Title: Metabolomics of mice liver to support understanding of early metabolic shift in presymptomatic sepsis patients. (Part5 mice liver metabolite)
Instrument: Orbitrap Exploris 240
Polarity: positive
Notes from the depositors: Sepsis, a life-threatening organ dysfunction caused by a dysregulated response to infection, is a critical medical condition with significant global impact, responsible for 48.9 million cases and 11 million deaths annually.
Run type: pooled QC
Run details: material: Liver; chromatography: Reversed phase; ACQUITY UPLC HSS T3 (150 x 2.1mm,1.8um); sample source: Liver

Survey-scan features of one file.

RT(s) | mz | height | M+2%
325 | 485.359 | 1.0e6 | -
325 | 411.745 | 3.6e5 | -
325 | 407.229 | 1.5e5 | -
326 | 76.039 | 4.6e5 | -
326 | 146.081 | 3.5e5 | -
326 | 144.065 | 3.4e5 | -
326 | 278.117 | 2.4e5 | -
326 | 494.746 | 7.0e5 | -
326 | 235.111 | 4.8e5 | -
326 | 167.081 | 2.9e5 | -
326 | 282.142 | 1.5e5 | -
327 | 318.202 | 1.2e6 | -
327 | 147.047 | 9.8e5 | -
327 | 104.053 | 9.2e5 | -
327 | 430.225 | 6.8e5 | -
327 | 252.109 | 6.7e5 | -
327 | 268.669 | 4.9e5 | -
327 | 241.118 | 2.9e5 | -
327 | 116.071 | 2.2e5 | -
327 | 298.115 | 2.1e5 | -
327 | 199.144 | 2.0e5 | -
327 | 443.280 | 1.9e5 | -
328 | 69.045 | 5.3e5 | -
328 | 465.293 | 4.2e5 | -
328 | 365.720 | 1.4e5 | -
328 | 288.203 | 8.2e5 | -
328 | 451.237 | 5.6e5 | -
328 | 281.113 | 4.3e5 | -
328 | 551.319 | 3.6e5 | -
328 | 265.195 | 2.2e5 | -
328 | 247.129 | 1.6e5 | -
329 | 501.253 | 1.2e6 | -
329 | 361.198 | 2.8e5 | -
329 | 239.149 | 2.5e5 | -
329 | 489.778 | 2.2e5 | -
329 | 340.198 | 1.9e5 | -
329 | 414.264 | 1.8e5 | -
329 | 326.854 | 1.4e5 | -
329 | 334.839 | 1.4e5 | -
329 | 256.175 | 1.4e5 | -
